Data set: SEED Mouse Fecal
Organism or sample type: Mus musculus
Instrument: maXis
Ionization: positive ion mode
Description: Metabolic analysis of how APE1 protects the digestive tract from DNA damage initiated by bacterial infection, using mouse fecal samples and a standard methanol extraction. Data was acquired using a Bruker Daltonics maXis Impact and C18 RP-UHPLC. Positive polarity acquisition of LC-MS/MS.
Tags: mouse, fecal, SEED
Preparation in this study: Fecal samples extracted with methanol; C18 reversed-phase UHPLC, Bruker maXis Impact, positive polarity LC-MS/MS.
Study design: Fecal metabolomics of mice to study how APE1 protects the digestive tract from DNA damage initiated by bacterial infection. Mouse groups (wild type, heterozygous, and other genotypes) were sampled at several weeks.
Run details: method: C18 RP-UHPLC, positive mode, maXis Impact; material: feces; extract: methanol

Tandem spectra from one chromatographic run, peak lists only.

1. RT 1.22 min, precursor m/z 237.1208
major, above 30% of base peak: 120.0809 | moderate, 5-30%: 121.0663, 144.0805, 149.0575, 166.0874, 110.0709, 117.0568, 103.0538, 148.1121, 72.0809

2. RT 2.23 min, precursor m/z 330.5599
major, above 30% of base peak: 162.0545 | moderate, 5-30%: 246.0069, 264.0172, 282.0281, 208.0599, 202.0163, 163.0572, 220.0282, 238.0370, 200.0023

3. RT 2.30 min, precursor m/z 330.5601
major, above 30% of base peak: 162.0544 | moderate, 5-30%: 264.0172, 246.0073, 282.0287, 202.0172, 163.0574, 220.0276, 144.0444, 238.0364, 208.0599

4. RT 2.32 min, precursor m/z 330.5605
major, above 30% of base peak: 162.0542 | moderate, 5-30%: 264.0179, 246.0067, 282.0274, 202.0170, 163.0570, 238.0393, 220.0270, 144.0435, 268.1899

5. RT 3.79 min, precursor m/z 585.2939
major, above 30% of base peak: 166.0497, 585.2930 | moderate, 5-30%: 295.1655, 138.0550, 167.0527, 541.2667, 122.0600, 120.0811, 251.1387 | minor, below 5%: 116.0705

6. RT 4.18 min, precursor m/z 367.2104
major, above 30% of base peak: 367.2104 | moderate, 5-30%: 365.1961, 134.0964, 197.1287, 105.0687, 121.0646, 107.0855, 123.0808, 303.2044, 233.0814

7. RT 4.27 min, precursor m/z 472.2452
major, above 30% of base peak: 180.1018 | moderate, 5-30%: 347.1621, 181.1051, 303.1697, 168.0638, 351.1869, 124.0758 | minor, below 5%: 333.1758, 369.1961, 348.1642

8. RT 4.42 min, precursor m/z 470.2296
major, above 30% of base peak: 345.1452 | moderate, 5-30%: 261.1224, 346.1471, 259.1051, 164.0703, 120.0819 | minor, below 5%: 180.1003, 262.1274, 228.0471, 165.0658

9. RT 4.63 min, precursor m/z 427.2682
major, above 30% of base peak: 427.2666 | moderate, 5-30%: 353.2490, 425.2533, 145.1010, 147.1173, 371.2617, 137.0592, 157.1006, 159.1172, 131.0858

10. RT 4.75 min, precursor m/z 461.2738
major, above 30% of base peak: 389.2532, 461.2731, 225.1602 | moderate, 5-30%: 181.1340, 390.2552, 169.1338, 309.0860, 86.0973, 112.0768, 279.1718

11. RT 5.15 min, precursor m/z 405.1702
major, above 30% of base peak: 323.1958, 341.2071 | moderate, 5-30%: 324.2007, 342.2087, 285.1857, 131.0844, 405.1754, 353.2497, 133.1021, 286.1898

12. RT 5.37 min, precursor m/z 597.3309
major, above 30% of base peak: 238.0866, 180.1023, 210.0919, 323.1772, 181.1056, 303.1712, 304.1739 | moderate, 5-30%: 351.1705, 239.0896, 256.0979

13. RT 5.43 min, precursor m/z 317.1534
major, above 30% of base peak: 180.1023, 204.0338 | moderate, 5-30%: 206.0495, 222.0437, 224.0590, 240.0550, 255.2134, 181.1046, 138.0927, 242.0695

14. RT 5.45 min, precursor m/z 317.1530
major, above 30% of base peak: 180.1020, 204.0326 | moderate, 5-30%: 206.0484, 222.0445, 240.0542, 224.0597, 120.0819, 242.0727, 181.1053, 138.0913

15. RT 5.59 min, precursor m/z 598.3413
major, above 30% of base peak: 162.0553, 208.0608, 190.0506 | moderate, 5-30%: 163.0587, 191.0533, 209.0657, 180.1011 | minor, below 5%: 355.2633, 146.0618, 341.1883

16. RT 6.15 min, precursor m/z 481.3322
major, above 30% of base peak: 481.3308, 306.2814 | moderate, 5-30%: 307.2837, 149.0960, 397.2739, 313.2142, 437.2693, 423.1929 | minor, below 5%: 341.2074, 435.2509

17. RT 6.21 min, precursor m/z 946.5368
major, above 30% of base peak: 462.2421, 315.1726, 263.1403, 412.2249, 577.3051, 716.4065, 569.3381, 831.4683, 525.3114, 541.3415

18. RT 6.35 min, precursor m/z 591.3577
major, above 30% of base peak: 335.2141, 222.1281, 363.2077, 188.1440 | moderate, 5-30%: 336.2161, 283.0220, 313.2765, 415.2246, 301.1566, 364.2108

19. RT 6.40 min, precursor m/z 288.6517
major, above 30% of base peak: 233.0820, 184.0743 | moderate, 5-30%: 234.0862, 125.0008, 272.9933, 256.0257, 240.1011, 258.0136, 196.9313, 237.9928

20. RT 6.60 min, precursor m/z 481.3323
major, above 30% of base peak: 481.3312 | moderate, 5-30%: 339.2903, 397.2730, 313.2761, 308.2933 | minor, below 5%: 237.1070, 149.0973, 159.1184, 181.0881, 479.3131

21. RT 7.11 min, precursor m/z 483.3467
major, above 30% of base peak: 483.3472, 481.3292 | moderate, 5-30%: 341.3057, 123.0425, 342.3104, 137.0578, 481.2695, 223.0941, 107.0846, 207.1022

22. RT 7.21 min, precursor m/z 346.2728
major, above 30% of base peak: 346.2734 | moderate, 5-30%: 291.1558

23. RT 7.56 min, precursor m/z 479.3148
major, above 30% of base peak: 479.3148 | moderate, 5-30%: 395.2561, 327.1885, 123.0447, 181.0840 | minor, below 5%: 139.0749, 177.0855, 255.1208, 137.0975, 477.3093

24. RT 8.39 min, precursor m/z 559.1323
major, above 30% of base peak: 559.1302, 557.3595 | moderate, 5-30%: 123.0423, 137.0579, 181.0829, 557.4156, 557.2975, 295.1538, 237.1095, 197.0766

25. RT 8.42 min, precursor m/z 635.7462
major, above 30% of base peak: 635.7441 | moderate, 5-30%: 123.0391 | minor, below 5%: 237.1087, 633.3998, 329.1545, 137.0599, 633.0616, 211.0911, 177.0882, 193.0845

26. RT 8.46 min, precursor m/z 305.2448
major, above 30% of base peak: 305.1559

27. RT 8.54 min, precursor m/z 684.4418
major, above 30% of base peak: 684.4424 | minor, below 5%: 237.1089, 123.0404, 181.0829, 197.0775, 682.4259, 137.0592, 195.0977, 279.1202, 89.0591

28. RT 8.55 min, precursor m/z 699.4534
major, above 30% of base peak: 699.4570 | moderate, 5-30%: 123.0411, 226.9497, 197.0802, 193.0796 | minor, below 5%: 223.0933, 385.1825, 164.0761, 339.1423, 209.0776

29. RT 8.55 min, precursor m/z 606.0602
major, above 30% of base peak: 606.0576, 200.9505 | moderate, 5-30%: 123.0426, 603.4402, 195.0983, 184.8859, 197.0787, 277.1412, 123.0807, 149.0610

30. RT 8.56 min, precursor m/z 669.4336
major, above 30% of base peak: 669.4323 | minor, below 5%: 667.9203, 667.4082, 197.0782, 667.0850, 123.0399, 181.0815, 137.0570, 311.2937, 369.1927

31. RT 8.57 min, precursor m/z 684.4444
major, above 30% of base peak: 684.4436 | moderate, 5-30%: 682.9280, 682.6792, 123.0399, 682.4346, 137.0567, 197.0769, 681.4105 | minor, below 5%: 251.1233, 237.1065

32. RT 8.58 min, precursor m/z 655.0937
major, above 30% of base peak: 655.0917 | minor, below 5%: 123.0407, 652.3901, 652.0668, 181.0822, 311.1380, 137.0571, 351.1819, 89.0592, 237.1078

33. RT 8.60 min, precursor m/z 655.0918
major, above 30% of base peak: 655.0903 | moderate, 5-30%: 652.4020 | minor, below 5%: 137.0560, 123.0405, 195.0994, 179.0684, 223.0956, 123.0784, 193.0801, 237.1108

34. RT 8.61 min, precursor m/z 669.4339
major, above 30% of base peak: 669.4319 | moderate, 5-30%: 181.0856, 123.0406, 667.4136, 667.9321 | minor, below 5%: 313.1657, 255.1178, 271.1121, 197.0781, 625.4071

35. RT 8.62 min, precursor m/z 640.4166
major, above 30% of base peak: 640.4168 | minor, below 5%: 123.0410, 197.0788, 137.0591, 211.0943, 637.4058, 235.1319, 638.3973, 329.1573, 121.0629

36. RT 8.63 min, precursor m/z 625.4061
major, above 30% of base peak: 622.0287 | moderate, 5-30%: 623.0325, 540.0065, 625.4056 | minor, below 5%: 477.9906, 558.0172, 455.9869, 393.9706, 475.9936, 541.0098

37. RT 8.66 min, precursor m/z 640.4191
major, above 30% of base peak: 640.4156 | moderate, 5-30%: 123.0414, 137.0545 | minor, below 5%: 181.0829, 197.0769, 295.1533, 279.1226, 637.3885, 209.0796, 267.1188

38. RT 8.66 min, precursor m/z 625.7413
major, above 30% of base peak: 623.0308, 622.0297, 625.7405 | moderate, 5-30%: 624.0367, 540.0067, 541.0101, 477.9851, 475.9956, 393.9682 | minor, below 5%: 558.0164

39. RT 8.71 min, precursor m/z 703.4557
major, above 30% of base peak: 703.4549 | minor, below 5%: 137.0583, 701.4392, 123.0404, 226.9500, 133.0838, 311.1464, 251.0883, 701.4913, 177.1142

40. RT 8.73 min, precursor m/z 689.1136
major, above 30% of base peak: 689.1146 | minor, below 5%: 123.0418, 686.4318, 197.0783, 687.4318, 685.4432, 89.0610, 329.1584, 686.0869, 137.0578

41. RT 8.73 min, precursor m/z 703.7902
major, above 30% of base peak: 703.7902 | moderate, 5-30%: 226.9516 | minor, below 5%: 123.0413, 181.0819, 700.4641, 133.0844, 329.1604, 700.7835, 197.0781, 158.9622

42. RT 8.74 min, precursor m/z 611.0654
major, above 30% of base peak: 611.0646, 200.9517 | moderate, 5-30%: 123.0404, 237.1097, 195.1011, 251.1297, 181.0846, 137.0578, 277.1409, 609.3757

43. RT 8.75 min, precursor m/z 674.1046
major, above 30% of base peak: 674.1035 | minor, below 5%: 671.4287, 670.4459, 137.0565, 200.9533, 670.9529, 123.0400, 181.0827, 672.4217, 671.6778

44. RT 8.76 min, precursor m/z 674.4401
major, above 30% of base peak: 674.4388 | minor, below 5%: 200.9528, 671.4349, 670.9587, 197.0769, 209.0768, 255.1187, 671.6774, 672.4476, 181.0820

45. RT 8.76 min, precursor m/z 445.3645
major, above 30% of base peak: 445.3646 | moderate, 5-30%: 443.3412, 123.0385, 255.1221, 184.8885, 181.0822, 235.1318, 237.1095 | minor, below 5%: 209.0750, 137.0567

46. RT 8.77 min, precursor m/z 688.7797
major, above 30% of base peak: 688.7791 | moderate, 5-30%: 123.0416, 686.4429, 195.0988, 89.0592 | minor, below 5%: 685.4546, 209.0809, 237.1062, 181.0822, 687.1049

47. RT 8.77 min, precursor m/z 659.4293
major, above 30% of base peak: 659.4271 | minor, below 5%: 656.7399, 181.0831, 657.6652, 252.8729, 657.0699, 657.4825, 657.3897, 197.0816, 123.0422

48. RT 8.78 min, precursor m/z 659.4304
major, above 30% of base peak: 659.4277 | minor, below 5%: 181.0811, 657.0772, 657.4165, 655.9304, 123.0400, 252.8777, 197.0745, 657.5164, 195.0982

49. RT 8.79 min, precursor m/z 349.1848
major, above 30% of base peak: 349.1835 | moderate, 5-30%: 291.1577, 293.1338, 209.0759, 123.0418, 233.1147, 347.1784, 333.1668

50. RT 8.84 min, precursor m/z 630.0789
major, above 30% of base peak: 630.0771 | moderate, 5-30%: 627.3940, 331.1012, 123.0424 | minor, below 5%: 343.1012, 137.0556, 237.1112, 628.4021, 177.1121, 181.0855

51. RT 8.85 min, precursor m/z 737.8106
major, above 30% of base peak: 737.8125 | minor, below 5%: 735.4756, 735.2671, 211.0917, 123.0422, 735.0630, 133.0851, 734.2155, 722.7164, 735.1193

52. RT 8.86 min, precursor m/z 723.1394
major, above 30% of base peak: 723.1361 | minor, below 5%: 721.4828, 720.7762, 721.1223, 708.8447, 123.0397, 133.0858, 720.4660, 226.9519, 181.0820

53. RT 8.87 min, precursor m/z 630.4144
major, above 30% of base peak: 630.4113 | moderate, 5-30%: 628.6503, 628.3955, 628.8994, 123.0408, 627.4016 | minor, below 5%: 331.1052, 226.9501, 181.0845, 617.3859

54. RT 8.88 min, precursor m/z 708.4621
major, above 30% of base peak: 708.4608 | minor, below 5%: 705.4450, 123.0415, 706.4491, 706.0940, 705.7665, 197.0797, 99.0811, 133.0838, 697.4418

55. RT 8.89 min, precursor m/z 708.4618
major, above 30% of base peak: 708.4615 | minor, below 5%: 123.0402, 89.0588, 706.4425, 705.7768, 255.1212, 705.4317, 237.1100, 221.1117, 181.0819

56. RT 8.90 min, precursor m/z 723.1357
major, above 30% of base peak: 723.1366 | minor, below 5%: 720.4550, 123.0427, 133.0842, 708.4583, 686.4402, 721.4681, 686.9537, 193.0834, 719.9520

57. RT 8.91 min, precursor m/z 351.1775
major, above 30% of base peak: 349.1827 | moderate, 5-30%: 351.1764, 237.1087, 349.2289, 193.0818, 123.0421, 223.0928, 291.1560, 181.0798, 121.0625

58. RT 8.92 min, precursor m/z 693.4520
major, above 30% of base peak: 693.4531 | minor, below 5%: 123.0406, 133.0858, 691.4362, 226.9526, 691.6367, 691.2463, 137.0571, 689.9355, 691.4808

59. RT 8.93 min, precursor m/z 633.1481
major, above 30% of base peak: 633.1501 | moderate, 5-30%: 630.0782, 630.4118, 630.7441, 631.0748, 617.6431, 631.4601, 329.1567, 181.0814 | minor, below 5%: 195.0984

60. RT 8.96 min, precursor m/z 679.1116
major, above 30% of base peak: 679.1104 | moderate, 5-30%: 200.9503 | minor, below 5%: 676.4267, 676.1688, 336.9252, 677.4637, 676.6747, 675.9351, 677.5187, 676.9486

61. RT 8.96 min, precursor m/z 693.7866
major, above 30% of base peak: 693.7851 | minor, below 5%: 691.2399, 691.4502, 123.0404, 691.0469, 89.0602, 676.4258, 226.9544, 690.8326, 177.1099

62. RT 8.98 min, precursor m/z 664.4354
major, above 30% of base peak: 664.4349 | minor, below 5%: 661.4167, 662.0176, 133.0841, 123.0420, 661.4645, 195.0963, 662.2204, 181.0827, 661.5152

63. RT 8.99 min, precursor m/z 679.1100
major, above 30% of base peak: 679.1084 | moderate, 5-30%: 676.1818, 200.9512, 676.4268, 675.9304, 676.6791 | minor, below 5%: 677.4435, 664.9200, 197.0746, 123.0436

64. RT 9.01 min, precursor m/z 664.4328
major, above 30% of base peak: 664.4344 | minor, below 5%: 661.4161, 661.6167, 137.0555, 181.0824, 237.1127, 123.0439, 661.4951, 309.1677, 346.7899

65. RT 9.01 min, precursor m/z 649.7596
major, above 30% of base peak: 649.7584 | minor, below 5%: 647.4640, 197.0760, 193.0813, 123.0399, 237.1110, 295.1540, 181.0813, 255.1175, 137.0571

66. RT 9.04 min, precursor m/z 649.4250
major, above 30% of base peak: 649.4244 | minor, below 5%: 631.9041, 632.6567, 123.0395, 137.0548, 632.4080, 632.1520, 647.3427, 221.1162, 311.1509

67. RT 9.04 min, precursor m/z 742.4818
major, above 30% of base peak: 742.4822 | moderate, 5-30%: 740.4709 | minor, below 5%: 740.6722, 123.0416, 200.9501, 740.8715, 740.8007, 133.0861, 193.0833, 181.0784

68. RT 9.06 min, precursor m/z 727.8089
major, above 30% of base peak: 727.8087 | minor, below 5%: 724.7377, 726.2169, 725.9554, 724.9896, 181.0844, 725.6725, 123.0415, 724.4622, 725.4603

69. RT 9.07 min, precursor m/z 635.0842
major, above 30% of base peak: 635.0837, 632.1514, 632.4038 | moderate, 5-30%: 632.6552, 631.9065, 633.1506, 632.9019 | minor, below 5%: 633.4800, 621.1452, 226.9514

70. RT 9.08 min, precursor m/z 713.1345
major, above 30% of base peak: 713.1327 | minor, below 5%: 711.4486, 123.0409, 711.2489, 195.1009, 197.0791, 133.0866, 89.0583, 209.0766, 711.0405

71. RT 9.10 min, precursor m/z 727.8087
major, above 30% of base peak: 727.8073 | minor, below 5%: 724.7387, 197.0748, 320.8643, 123.0419, 725.7938, 711.2423, 255.1205, 226.9488, 712.4534

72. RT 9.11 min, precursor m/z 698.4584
major, above 30% of base peak: 698.4570 | minor, below 5%: 226.9493, 197.0756, 123.0409, 133.0858, 695.4380, 195.0972, 223.0906, 269.1385, 295.1496

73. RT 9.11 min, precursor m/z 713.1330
major, above 30% of base peak: 713.1326 | minor, below 5%: 711.2509, 711.4374, 137.0562, 181.0819, 133.0871, 702.6478, 193.0831, 195.0966, 197.0765

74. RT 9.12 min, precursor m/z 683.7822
major, above 30% of base peak: 683.7815 | minor, below 5%: 680.7576, 123.0409, 197.0762, 680.4433, 681.4172, 267.1203, 181.0830, 295.1521, 669.5787

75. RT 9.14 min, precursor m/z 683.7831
major, above 30% of base peak: 683.7822 | minor, below 5%: 123.0419, 237.1068, 681.4472, 195.0968, 680.1845, 193.0820, 181.0819, 209.0760, 226.9512

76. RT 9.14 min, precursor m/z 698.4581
major, above 30% of base peak: 698.4570 | minor, below 5%: 123.0415, 679.6837, 181.0820, 226.9505, 679.4258, 237.1113, 679.9320, 695.4476, 137.0561

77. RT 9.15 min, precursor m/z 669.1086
major, above 30% of base peak: 669.1067 | moderate, 5-30%: 665.9531 | minor, below 5%: 666.4460, 666.2020, 666.7042, 667.4193, 123.0412, 197.0760, 200.9535, 249.1116

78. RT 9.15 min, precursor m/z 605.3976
major, above 30% of base peak: 605.3985, 200.9503 | moderate, 5-30%: 603.4911, 588.1238, 197.0768, 603.4551, 137.0561, 123.0416, 184.8876, 587.8693

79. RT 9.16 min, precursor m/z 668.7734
major, above 30% of base peak: 668.7717 | moderate, 5-30%: 666.4540, 666.2008 | minor, below 5%: 123.0417, 666.7002, 665.9512, 137.0568, 209.0783, 255.1215, 253.1041

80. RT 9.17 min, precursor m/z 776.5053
major, above 30% of base peak: 776.5051 | minor, below 5%: 123.0413, 761.4885, 200.9511, 774.4901, 133.0839, 774.8141, 750.6429, 197.0794, 237.1076

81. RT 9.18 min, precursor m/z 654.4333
major, above 30% of base peak: 654.4304 | minor, below 5%: 123.0398, 197.0776, 293.1696, 184.8885, 195.0968, 165.0521, 651.4241, 267.1212, 179.1025

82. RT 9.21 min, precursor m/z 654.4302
major, above 30% of base peak: 654.4290 | minor, below 5%: 123.0400, 235.1274, 181.0841, 209.0761, 197.0778, 223.0935, 636.1575, 267.1160, 195.0986

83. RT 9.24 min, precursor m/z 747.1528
major, above 30% of base peak: 747.1537 | minor, below 5%: 743.4727, 200.9514, 123.0403, 743.6757, 743.8690, 744.2234, 184.0715, 745.4833, 744.4717

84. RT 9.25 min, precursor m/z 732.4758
major, above 30% of base peak: 732.4756 | minor, below 5%: 123.0404, 729.4482, 181.0818, 729.9657, 730.1730, 320.8600, 729.7279, 716.2041, 133.0853

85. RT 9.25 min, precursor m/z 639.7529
major, above 30% of base peak: 639.7520 | moderate, 5-30%: 624.6429, 123.0401, 636.1542, 624.8973 | minor, below 5%: 636.4035, 624.3979, 200.9504, 283.2592, 181.0851

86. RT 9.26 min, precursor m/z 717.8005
major, above 30% of base peak: 717.8018 | moderate, 5-30%: 716.2072 | minor, below 5%: 714.2430, 123.0410, 715.4495, 715.9578, 197.0765, 714.4561, 200.9503, 715.5330

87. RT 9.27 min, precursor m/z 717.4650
major, above 30% of base peak: 717.4649 | minor, below 5%: 715.9547, 714.2429, 123.0400, 713.9764, 714.4576, 705.1974, 713.7226, 714.5654, 705.4515

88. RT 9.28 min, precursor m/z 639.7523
major, above 30% of base peak: 639.7505 | moderate, 5-30%: 624.6467, 123.0400, 624.8956, 624.3947, 625.1541, 636.1515, 283.2635, 181.0824, 197.0769

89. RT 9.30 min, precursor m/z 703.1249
major, above 30% of base peak: 703.1235 | minor, below 5%: 226.9487, 701.5901, 181.0794, 329.1491, 701.3727, 123.0408, 137.0560, 683.1853, 683.6947

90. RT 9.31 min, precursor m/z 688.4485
major, above 30% of base peak: 688.4484 | moderate, 5-30%: 685.4323 | minor, below 5%: 123.0397, 197.0773, 686.7681, 137.0546, 672.1727, 686.9282, 251.1243, 325.1585

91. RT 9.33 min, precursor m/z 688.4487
major, above 30% of base peak: 688.4468 | minor, below 5%: 685.4260, 672.1767, 237.1056, 123.0409, 181.0814, 197.0750, 672.4236, 686.4270, 685.3552

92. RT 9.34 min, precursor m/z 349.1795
major, above 30% of base peak: 349.1789 | minor, below 5%: 347.2513, 235.0909, 347.1815, 291.1521, 123.0389, 291.1145, 193.0806, 207.1276

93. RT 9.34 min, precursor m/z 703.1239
major, above 30% of base peak: 703.1225 | moderate, 5-30%: 682.9285 | minor, below 5%: 226.9472, 683.1821, 683.6848, 683.4323, 683.9282, 137.0554, 158.9612, 123.0401

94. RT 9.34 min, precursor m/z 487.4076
major, above 30% of base peak: 487.4065 | moderate, 5-30%: 485.3904, 123.0394, 197.0745, 181.0816 | minor, below 5%: 485.2900, 137.0548, 193.0801, 209.0745, 183.0604

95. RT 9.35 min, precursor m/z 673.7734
major, above 30% of base peak: 673.7717, 672.1738 | moderate, 5-30%: 671.9248, 200.9499, 123.0396, 181.0824 | minor, below 5%: 197.0762, 209.0754, 661.1697, 336.9226

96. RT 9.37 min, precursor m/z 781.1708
major, above 30% of base peak: 781.1705 | minor, below 5%: 779.4849, 123.0395, 778.4932, 221.1105, 769.4826, 764.2704, 763.8959, 752.4737, 777.9871

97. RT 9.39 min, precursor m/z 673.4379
major, above 30% of base peak: 673.4363 | moderate, 5-30%: 671.9211, 200.9487, 660.9152, 661.1650 | minor, below 5%: 661.4125, 123.0396, 237.1056, 195.0950, 670.4449

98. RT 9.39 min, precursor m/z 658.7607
major, above 30% of base peak: 658.7595 | moderate, 5-30%: 123.0393, 639.4049 | minor, below 5%: 252.8717, 237.1072, 197.0749, 195.0967, 639.1514, 320.8573, 638.9040

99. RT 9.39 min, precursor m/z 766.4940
major, above 30% of base peak: 766.4941 | minor, below 5%: 764.4796, 226.9475, 763.8857, 763.4802, 763.3375, 137.0566, 763.6869, 764.2709, 755.4590

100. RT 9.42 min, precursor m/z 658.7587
major, above 30% of base peak: 658.7579 | moderate, 5-30%: 638.9021, 639.1552, 639.4044, 123.0391, 639.6508 | minor, below 5%: 181.0783, 255.1141, 184.8856, 639.9086

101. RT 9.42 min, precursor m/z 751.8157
major, above 30% of base peak: 751.8152 | minor, below 5%: 123.0380, 750.2378, 749.5010, 137.0556, 197.0767, 749.9922, 213.1062, 737.2596, 177.1106

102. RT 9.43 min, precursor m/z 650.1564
major, above 30% of base peak: 650.1570 | moderate, 5-30%: 181.0806, 197.0722, 123.0387, 647.4175, 195.0976, 137.0546 | minor, below 5%: 295.1538, 329.1501, 630.0778

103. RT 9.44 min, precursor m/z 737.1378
major, above 30% of base peak: 737.1371 | minor, below 5%: 719.9452, 719.6946, 226.9472, 734.8524, 719.4498, 734.4509, 730.2783, 735.4706, 720.1960

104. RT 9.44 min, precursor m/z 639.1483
major, above 30% of base peak: 639.1495 | moderate, 5-30%: 195.0923, 197.0738, 209.0738, 123.0394, 283.2568, 181.0797, 223.0871, 137.0542, 637.3658

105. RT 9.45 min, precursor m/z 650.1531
major, above 30% of base peak: 650.1548, 629.4059 | moderate, 5-30%: 647.4296, 629.7428, 123.0389, 181.0801, 197.0753, 617.3853, 237.1063, 195.0976

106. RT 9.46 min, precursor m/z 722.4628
major, above 30% of base peak: 722.4637 | moderate, 5-30%: 719.9479, 719.6979, 719.4444 | minor, below 5%: 720.1940, 720.4510, 123.0389, 708.4410, 708.9454, 197.0754

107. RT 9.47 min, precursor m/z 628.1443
major, above 30% of base peak: 628.1439 | moderate, 5-30%: 123.0399, 137.0544, 181.0800, 197.0760, 295.1461, 625.3774, 329.1533, 195.0954, 221.1110

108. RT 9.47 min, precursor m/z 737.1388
major, above 30% of base peak: 737.1395 | minor, below 5%: 735.4687, 719.6918, 719.4436, 720.2009, 734.4506, 719.9480, 226.9489, 708.4424, 133.0831

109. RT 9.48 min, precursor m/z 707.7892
major, above 30% of base peak: 707.7885 | minor, below 5%: 200.9468, 123.0407, 706.2636, 705.5094, 133.0826, 705.7659, 705.4341, 705.9398, 197.0755

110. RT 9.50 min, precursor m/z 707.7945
major, above 30% of base peak: 707.7925 | minor, below 5%: 123.0402, 706.2772, 200.9513, 706.1077, 226.9475, 705.2917, 705.5440, 687.4354, 704.7280

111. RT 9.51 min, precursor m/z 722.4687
major, above 30% of base peak: 722.4689 | minor, below 5%: 719.4453, 719.9554, 708.4494, 719.6995, 719.8638, 708.6962, 255.1164, 720.4431, 720.0514

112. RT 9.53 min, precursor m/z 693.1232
major, above 30% of base peak: 693.1231 | moderate, 5-30%: 675.6814, 675.9315, 226.9495 | minor, below 5%: 675.4272, 691.4668, 690.6385, 690.8480, 676.1869, 123.0402

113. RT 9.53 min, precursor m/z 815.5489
major, above 30% of base peak: 815.5520 | minor, below 5%: 771.1692, 770.8398, 123.0412, 813.5276, 771.5029, 226.9488, 813.6782, 200.9503, 771.8491

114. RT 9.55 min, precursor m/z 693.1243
major, above 30% of base peak: 693.1236 | moderate, 5-30%: 675.6842, 675.4302, 675.9277, 690.4302 | minor, below 5%: 691.4319, 691.6006, 676.1772, 691.4622, 385.1815

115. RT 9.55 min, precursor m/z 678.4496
major, above 30% of base peak: 678.4482, 675.9337, 675.6816, 675.4320 | moderate, 5-30%: 676.1844, 200.9501, 676.4349, 664.6773, 664.9250, 664.4262

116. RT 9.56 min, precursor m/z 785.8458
major, above 30% of base peak: 785.8474 | minor, below 5%: 784.2052, 783.5326, 783.8761, 784.2617, 767.4813, 783.2771, 123.0420, 783.7751, 782.1508

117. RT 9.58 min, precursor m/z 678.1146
major, above 30% of base peak: 678.1124, 675.6830 | moderate, 5-30%: 675.9329, 675.4295, 200.9512, 676.1815, 664.6740, 676.4299, 664.4249, 664.9231

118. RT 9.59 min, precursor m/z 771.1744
major, above 30% of base peak: 771.1715 | minor, below 5%: 226.9486, 769.4919, 137.0567, 767.4865, 769.6336, 756.4871, 756.9739, 200.9502, 768.1259
